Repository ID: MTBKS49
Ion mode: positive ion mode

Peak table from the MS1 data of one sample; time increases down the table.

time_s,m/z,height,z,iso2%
766,409.270,1.3e2,-,-
766,674.301,5.2e1,-,-
766,726.443,4.4e1,-,-
766,689.283,9.7e1,-,-
766,705.273,6.6e1,-,-
766,625.445,4.6e1,-,-
766,740.452,3.5e1,-,-
767,741.452,8.3e1,1,-
767,647.390,3.9e1,-,-
767,691.297,3.7e1,-,-
767,140.993,6.7e1,-,-
767,511.227,5.8e1,-,-
767,672.272,5.8e1,-,-
768,817.466,5.6e1,1,53
768,154.966,3.7e1,-,-
768,834.469,8.6e1,-,-
768,186.982,6.5e1,-,-
768,416.181,5.9e1,-,-
768,849.438,5.9e1,1,-
768,368.158,4.8e1,-,-
768,101.965,4.8e1,-,-
768,703.272,3.4e1,-,-
768,367.142,3.2e1,-,-
769,677.387,9.2e1,-,-
769,517.349,7.7e1,-,-
769,661.396,7.0e1,-,-
769,658.292,6.5e1,-,-
769,634.432,4.8e1,-,-
769,830.487,4.7e1,-,-
769,732.397,4.3e1,-,-
769,753.311,4.3e1,-,-
769,410.275,4.3e1,-,-
769,531.345,3.5e1,-,-
769,471.186,3.3e1,-,-
769,613.407,1.1e2,-,-
769,775.462,8.9e1,1,-
769,499.338,7.7e1,1,-
769,581.415,7.4e1,-,-
769,817.476,6.9e1,1,-
769,740.447,4.3e1,-,-
